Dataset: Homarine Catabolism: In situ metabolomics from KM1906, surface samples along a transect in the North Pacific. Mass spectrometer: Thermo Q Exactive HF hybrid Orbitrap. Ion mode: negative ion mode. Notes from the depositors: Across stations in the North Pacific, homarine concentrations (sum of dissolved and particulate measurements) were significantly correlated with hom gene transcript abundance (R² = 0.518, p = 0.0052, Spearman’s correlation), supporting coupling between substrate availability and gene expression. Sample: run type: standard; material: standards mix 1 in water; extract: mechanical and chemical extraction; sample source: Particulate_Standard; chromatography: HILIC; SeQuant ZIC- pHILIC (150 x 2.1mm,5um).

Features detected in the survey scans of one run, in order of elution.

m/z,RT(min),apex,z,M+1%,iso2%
415.876,17.53,8.0e4,-,-,-
136.941,17.53,4.5e4,-,-,-
92.049,17.55,2.2e5,-,-,-
164.951,17.55,1.7e5,-,-,-
456.821,17.55,1.3e5,-,-,-
400.825,17.55,1.2e5,-,-,-
294.993,17.55,9.7e4,-,-,-
372.971,17.55,8.3e4,-,-,-
224.878,17.55,6.9e4,-,-,-
252.915,17.56,2.7e5,-,-,-
61.001,17.56,2.0e5,-,-,-
396.970,17.56,1.4e5,-,-,-
478.790,17.56,1.4e5,-,-,-
544.736,17.56,1.4e5,-,-,-
173.008,17.56,5.0e4,-,-,-
316.869,17.58,3.5e5,-,-,-
376.836,17.58,2.3e5,-,-,-
139.937,17.58,2.1e5,-,-,-
420.843,17.58,2.0e5,-,-,-
378.843,17.58,2.0e5,-,-,-
500.773,17.58,1.6e5,-,-,-
522.754,17.58,1.5e5,-,-,-
212.017,17.58,1.2e5,-,-,-
221.009,17.58,9.4e4,-,-,-
538.813,17.58,9.0e4,-,-,-
174.937,17.58,8.4e4,-,-,-
159.067,17.60,3.4e5,-,-,-
133.051,17.60,3.4e5,-,-,-
186.078,17.60,2.8e5,-,-,-
90.009,17.60,2.7e5,-,-,-
147.067,17.60,2.6e5,-,-,-
93.008,17.60,2.1e5,-,-,-
173.046,17.60,1.7e5,-,-,-
160.051,17.60,1.5e5,-,-,-
151.039,17.60,7.9e4,-,-,-
87.019,17.60,6.1e4,-,-,-
123.997,17.60,4.9e4,-,-,-
414.876,17.61,2.1e5,-,-,-
337.898,17.61,1.3e5,-,-,-
98.955,17.61,1.3e5,-,-,-
342.866,17.61,1.3e5,-,-,-
174.946,17.61,9.8e4,-,-,-
103.039,17.61,9.2e4,-,-,-
311.169,17.61,8.8e4,-,-,-
419.846,17.61,8.7e4,-,-,-
94.029,17.63,8.0e4,-,-,-
335.902,17.64,1.4e5,-,-,-
388.820,17.64,8.7e4,-,-,-
442.825,17.64,7.1e4,-,-,-
396.865,17.66,1.8e5,1,36,-
518.849,17.66,1.0e5,-,-,-
244.976,17.66,6.5e4,-,-,-
63.961,17.66,6.5e4,-,-,-
61.036,17.66,6.0e4,-,-,-
472.952,17.67,1.2e5,-,-,-
252.924,17.67,7.2e4,-,-,-
112.936,17.67,7.0e4,-,-,-
138.987,17.67,4.9e4,-,-,-
173.008,17.70,5.4e4,-,-,-
111.055,17.72,1.6e5,-,-,-
143.070,17.72,7.3e4,-,-,-
166.974,17.72,6.5e4,-,-,-
274.881,17.72,6.4e4,-,-,-
158.016,17.72,5.5e4,-,-,-
61.001,17.73,1.6e5,-,-,-
473.846,17.73,8.6e4,-,-,-
475.842,17.73,6.6e4,-,-,-
225.089,17.75,6.2e4,-,-,-
151.039,17.75,5.5e4,-,-,-
188.057,17.75,5.4e4,-,-,-
340.931,17.77,7.6e4,-,-,-
294.904,17.77,6.5e4,-,-,-
200.094,17.77,5.7e4,-,-,-
61.027,17.77,5.3e4,-,-,-
135.035,17.78,7.9e4,-,-,-
129.030,17.78,6.0e4,-,-,-
61.017,17.80,1.5e5,-,-,-
203.093,17.80,7.5e4,-,-,-
105.935,17.80,7.2e4,-,-,-
120.019,17.80,6.4e4,-,-,-
357.884,17.81,5.4e4,-,-,-
133.040,17.83,1.3e5,-,-,-
123.019,17.83,8.4e4,-,-,-
99.044,17.83,4.5e4,-,-,-
157.051,17.84,3.0e5,-,-,-
201.078,17.84,9.9e4,-,-,-
242.176,17.84,5.0e4,-,-,-
72.008,17.86,7.2e4,-,-,-
165.040,17.86,4.8e4,-,-,-
338.895,17.88,4.9e4,-,-,-
63.961,17.88,4.3e4,-,-,-
329.030,17.89,1.3e5,-,-,-
237.124,17.89,9.6e4,-,-,-
210.931,17.89,5.2e4,-,-,-
173.082,17.91,1.5e5,-,-,-
129.018,17.91,5.6e4,-,-,-
214.081,17.92,3.4e5,1,16,-
114.935,17.92,7.5e4,-,-,-
139.050,17.92,7.0e4,-,-,-
536.817,17.92,4.8e4,-,-,-
164.046,17.95,1.1e5,-,-,-
96.056,17.95,1.0e5,-,-,-
205.073,17.95,6.8e4,-,-,-
179.057,17.95,6.8e4,-,-,-
157.086,17.95,6.2e4,-,-,-
100.003,17.95,5.3e4,-,-,-
176.082,17.95,4.4e4,-,-,-
115.014,17.95,4.4e4,-,-,-
118.040,17.97,3.3e5,-,-,-
130.040,17.97,3.0e5,-,-,-
157.051,17.97,2.9e5,-,-,-
175.062,17.97,2.4e5,-,-,-
147.067,17.97,2.2e5,-,-,-
121.040,17.97,1.8e5,-,-,-
78.966,17.97,1.7e5,-,-,-
210.078,17.97,9.0e4,-,-,-
133.059,17.97,8.0e4,-,-,-
193.072,17.97,6.9e4,-,-,-
124.001,17.98,5.1e4,-,-,-
293.176,17.98,4.8e4,-,-,-
100.039,18.00,8.9e4,-,-,-
126.904,18.02,5.6e4,-,-,-
286.912,18.02,4.9e4,-,-,-
91.021,18.03,2.5e5,-,-,-
297.917,18.03,6.9e4,-,-,-
259.921,18.03,5.7e4,-,-,-
87.019,18.03,4.6e4,-,-,-
210.931,18.05,5.7e4,-,-,-
227.041,18.06,6.7e4,-,-,-
312.899,18.06,6.5e4,-,-,-
283.630,18.06,5.4e4,-,-,-
123.055,18.08,2.6e5,-,-,-
150.030,18.08,1.2e5,-,-,-
164.082,18.08,8.0e4,-,-,-
112.039,18.08,4.9e4,-,-,-
171.067,18.09,3.0e5,-,-,-
95.024,18.09,2.7e5,-,-,-
108.019,18.09,2.3e5,-,-,-
121.040,18.09,2.1e5,-,-,-
166.061,18.09,1.2e5,-,-,-
69.008,18.09,1.1e5,-,-,-
212.019,18.09,9.7e4,-,-,-
206.163,18.09,5.7e4,-,-,-
110.024,18.09,5.3e4,-,-,-
112.998,18.09,5.2e4,-,-,-
150.066,18.11,3.7e5,-,-,-
133.051,18.11,3.5e5,-,-,-
159.067,18.11,3.4e5,-,-,-
110.035,18.11,3.4e5,-,-,-
175.062,18.11,3.1e5,-,-,-
81.045,18.11,3.0e5,-,-,-
86.024,18.11,2.9e5,-,-,-
65.997,18.11,2.9e5,-,-,-
107.024,18.11,2.9e5,-,-,-
147.067,18.11,2.9e5,-,-,-
82.040,18.11,2.9e5,-,-,-
124.050,18.11,2.8e5,-,-,-
90.009,18.11,2.7e5,-,-,-
162.066,18.11,2.6e5,-,-,-
138.066,18.11,2.6e5,-,-,-
125.035,18.11,2.2e5,-,-,-
189.077,18.11,2.1e5,-,-,-
144.056,18.11,1.9e5,-,-,-
97.040,18.11,1.8e5,-,-,-
161.046,18.11,1.8e5,-,-,-
177.077,18.11,1.7e5,-,-,-
160.051,18.11,1.6e5,-,-,-
173.046,18.11,1.5e5,-,-,-
61.017,18.11,1.5e5,-,-,-
96.056,18.11,1.5e5,-,-,-
152.046,18.11,1.5e5,-,-,-
216.089,18.11,1.4e5,-,-,-
172.062,18.11,1.4e5,-,-,-
164.046,18.11,1.4e5,-,-,-
146.035,18.11,1.4e5,-,-,-
191.056,18.11,1.3e5,-,-,-
89.013,18.11,1.2e5,-,-,-
138.030,18.11,1.1e5,-,-,-
139.050,18.11,1.1e5,-,-,-
134.071,18.11,1.1e5,-,-,-
204.089,18.11,9.4e4,-,-,-
120.019,18.11,9.4e4,-,-,-
123.019,18.11,9.3e4,-,-,-
67.029,18.11,9.0e4,-,-,-
184.062,18.11,8.9e4,-,-,-
174.066,18.11,8.9e4,-,-,-
154.061,18.11,8.5e4,-,-,-
94.003,18.11,7.7e4,-,-,-
178.061,18.11,7.6e4,-,-,-
135.055,18.11,7.5e4,-,-,-
119.060,18.11,7.4e4,-,-,-
191.093,18.11,7.4e4,-,-,-
161.082,18.11,7.4e4,-,-,-
137.046,18.11,7.3e4,-,-,-
158.046,18.11,6.9e4,-,-,-
135.035,18.11,6.6e4,-,-,-
183.067,18.11,6.0e4,-,-,-
151.050,18.11,5.5e4,-,-,-
203.057,18.11,4.8e4,-,-,-
151.062,18.11,4.5e4,-,-,-
214.081,18.12,3.5e5,-,-,-
420.855,18.12,8.2e4,-,-,-
225.089,18.12,7.3e4,-,-,-
145.097,18.14,1.5e5,-,-,-
270.926,18.14,6.7e4,-,-,-
227.057,18.14,6.6e4,-,-,-
129.018,18.14,5.8e4,-,-,-
362.822,18.14,5.3e4,-,-,-
318.858,18.16,3.3e5,-,-,-
61.017,18.16,2.8e5,-,-,-
211.912,18.16,1.2e5,-,-,-
212.235,18.16,8.5e4,-,-,-
128.034,18.16,7.4e4,-,-,-
129.029,18.16,6.5e4,-,-,-
340.840,18.17,1.2e5,-,-,-
148.112,18.17,1.0e5,-,-,-
94.029,18.17,8.0e4,-,-,-
366.927,18.17,6.9e4,-,-,-
138.986,18.17,6.0e4,-,-,-
113.034,18.20,1.3e5,-,-,-
84.019,18.20,1.0e5,-,-,-
210.931,18.20,6.3e4,-,-,-
328.925,18.20,5.1e4,-,-,-
235.121,18.25,6.4e4,-,-,-
157.086,18.25,5.8e4,-,-,-
475.842,18.25,5.5e4,-,-,-
359.880,18.26,4.8e4,-,-,-
413.879,18.28,5.1e4,-,-,-
99.044,18.28,5.0e4,-,-,-
63.961,18.31,5.1e4,-,-,-
135.030,18.33,7.7e4,-,-,-
151.039,18.33,7.0e4,-,-,-
107.037,18.33,6.6e4,-,-,-
299.913,18.33,5.8e4,-,-,-
116.933,18.33,5.4e4,-,-,-
122.035,18.34,3.5e5,-,-,-
89.013,18.34,6.5e4,-,-,-
116.034,18.34,5.6e4,-,-,-
69.008,18.36,1.1e5,-,-,-
274.881,18.36,6.6e4,-,-,-
293.176,18.36,6.2e4,-,-,-
160.062,18.36,5.1e4,-,-,-
61.000,18.37,3.1e5,-,-,-
420.855,18.37,9.0e4,-,-,-
294.904,18.37,7.6e4,-,-,-
184.967,18.37,6.9e4,-,-,-
283.630,18.37,5.9e4,-,-,-
300.904,18.37,5.8e4,-,-,-
203.093,18.39,7.2e4,-,-,-
108.038,18.40,5.6e4,-,-,-
87.019,18.40,5.2e4,-,-,-
193.073,18.42,6.7e4,-,-,-
122.035,18.43,3.0e5,-,-,-
201.078,18.43,1.1e5,-,-,-
183.067,18.43,9.0e4,-,-,-
138.030,18.43,7.9e4,-,-,-
185.082,18.43,7.0e4,-,-,-
184.062,18.43,6.7e4,-,-,-
132.019,18.43,6.7e4,-,-,-
227.039,18.45,1.0e5,-,-,-
340.931,18.45,6.7e4,-,-,-
61.036,18.45,6.4e4,-,-,-
203.056,18.45,6.0e4,-,-,-
82.029,18.47,3.6e5,-,-,-
215.082,18.48,4.5e4,-,-,-
129.018,18.48,4.4e4,-,-,-
294.889,18.50,4.8e4,-,-,-
114.935,18.51,9.4e4,-,-,-
94.029,18.51,8.9e4,-,-,-
216.089,18.51,8.7e4,-,-,-
72.008,18.51,8.1e4,-,-,-
338.895,18.51,7.5e4,-,-,-
158.072,18.51,5.9e4,-,-,-
93.016,18.51,4.5e4,-,-,-
280.903,18.53,8.2e4,-,-,-
171.102,18.53,6.2e4,-,-,-
135.030,18.54,8.9e4,-,-,-
94.003,18.54,8.8e4,-,-,-
220.936,18.54,7.8e4,-,-,-
99.044,18.54,7.0e4,-,-,-
165.077,18.54,6.6e4,-,-,-
128.034,18.54,5.7e4,-,-,-
200.094,18.54,5.7e4,-,-,-
135.035,18.54,5.0e4,-,-,-
134.972,18.56,2.0e5,-,-,-
146.024,18.56,7.3e4,-,-,-
140.977,18.57,9.9e4,-,-,-
114.935,18.59,9.0e4,-,-,-
151.062,18.59,4.4e4,-,-,-
61.017,18.61,1.0e5,-,-,-
212.235,18.61,6.8e4,-,-,-
227.057,18.61,6.7e4,-,-,-
430.836,18.61,4.8e4,-,-,-
214.081,18.64,3.3e5,-,-,-
206.163,18.64,4.6e4,-,-,-
63.961,18.65,4.5e4,-,-,-
165.040,18.67,4.6e4,-,-,-
498.832,18.68,6.2e4,-,-,-
127.075,18.68,5.1e4,-,-,-
154.061,18.70,5.5e4,-,-,-
210.931,18.71,8.2e4,-,-,-
210.972,18.71,5.7e4,-,-,-
108.019,18.73,2.3e5,-,-,-
125.035,18.73,2.2e5,-,-,-
111.055,18.73,2.1e5,-,-,-
66.008,18.73,1.9e5,-,-,-
137.035,18.73,1.9e5,-,-,-
140.046,18.73,1.3e5,-,-,-
190.073,18.73,1.2e5,-,-,-
164.046,18.73,1.2e5,-,-,-
67.029,18.73,1.2e5,-,-,-
69.008,18.73,1.1e5,-,-,-
116.024,18.73,1.1e5,-,-,-
139.050,18.73,1.1e5,-,-,-
191.056,18.73,9.3e4,-,-,-
184.062,18.73,9.0e4,-,-,-
135.030,18.73,8.7e4,-,-,-
100.039,18.73,8.4e4,-,-,-
127.050,18.73,7.8e4,-,-,-
112.040,18.73,6.8e4,-,-,-
169.051,18.73,5.8e4,-,-,-
123.941,18.76,4.5e4,-,-,-
108.038,18.78,8.2e4,-,-,-
473.282,18.78,7.9e4,-,-,-
204.088,18.78,5.8e4,-,-,-
237.124,18.79,8.5e4,-,-,-
90.009,18.81,2.5e5,-,-,-
119.024,18.81,1.8e5,-,-,-
173.082,18.81,1.6e5,-,-,-
202.073,18.81,1.3e5,-,-,-
61.017,18.81,1.0e5,-,-,-
123.019,18.81,9.8e4,-,-,-
188.057,18.81,8.1e4,-,-,-
108.056,18.81,7.2e4,-,-,-
142.040,18.81,6.5e4,-,-,-
133.059,18.81,6.4e4,-,-,-
146.071,18.82,1.4e5,-,-,-
212.132,18.82,1.3e5,-,-,-
294.904,18.82,9.5e4,-,-,-
159.011,18.82,4.9e4,-,-,-
61.017,18.84,2.3e5,-,-,-
212.235,18.84,9.8e4,-,-,-
148.112,18.84,9.1e4,-,-,-
157.086,18.84,5.7e4,-,-,-
111.008,18.85,6.7e4,-,-,-
129.018,18.85,5.7e4,-,-,-
112.984,18.85,5.4e4,-,-,-
63.961,18.85,4.9e4,-,-,-
122.035,18.87,3.5e5,-,-,-
107.043,18.87,2.4e5,-,-,-
160.051,18.87,1.9e5,-,-,-
133.040,18.87,1.7e5,-,-,-
144.056,18.87,1.7e5,-,-,-
173.046,18.87,1.7e5,-,-,-
89.013,18.87,1.7e5,-,-,-
216.089,18.87,1.3e5,-,-,-
201.078,18.87,1.3e5,-,-,-
135.055,18.87,1.2e5,-,-,-
210.078,18.87,9.1e4,-,-,-
156.056,18.87,8.8e4,-,-,-
103.039,18.87,7.8e4,-,-,-
203.093,18.87,6.9e4,-,-,-
110.024,18.87,6.2e4,-,-,-
228.088,18.87,5.9e4,-,-,-
199.062,18.87,5.5e4,-,-,-
163.062,18.88,3.6e5,-,-,-
186.078,18.88,2.2e5,-,-,-
166.061,18.88,1.1e5,-,-,-
262.953,18.88,8.7e4,-,-,-
185.082,18.88,6.7e4,-,-,-
141.000,18.90,2.5e5,-,-,-
110.035,18.90,1.8e5,-,-,-
113.034,18.90,1.0e5,-,-,-
227.043,18.90,1.0e5,-,-,-
138.030,18.90,8.8e4,-,-,-
84.019,18.90,8.7e4,-,-,-
184.967,18.90,6.8e4,-,-,-
61.009,18.90,6.0e4,-,-,-
220.936,18.90,5.8e4,-,-,-
206.163,18.91,7.3e4,-,-,-
72.008,18.91,7.0e4,-,-,-
128.034,18.91,5.8e4,-,-,-
475.842,18.91,4.6e4,-,-,-
123.987,18.93,5.8e4,-,-,-
260.874,18.93,5.6e4,-,-,-
158.016,18.93,5.0e4,-,-,-
293.176,18.94,5.7e4,-,-,-
113.023,18.96,6.5e4,-,-,-
123.922,18.96,4.3e4,-,-,-
141.000,18.98,2.1e5,-,-,-
131.082,18.98,1.4e5,-,-,-
195.086,18.98,1.1e5,-,-,-
134.071,18.98,7.2e4,-,-,-
290.902,18.98,5.0e4,-,-,-
131.035,18.99,2.8e5,-,-,-
89.013,18.99,6.0e4,-,-,-
187.097,19.01,6.1e4,-,-,-
123.945,19.01,5.1e4,-,-,-
140.977,19.01,4.9e4,-,-,-
334.896,19.01,4.7e4,-,-,-
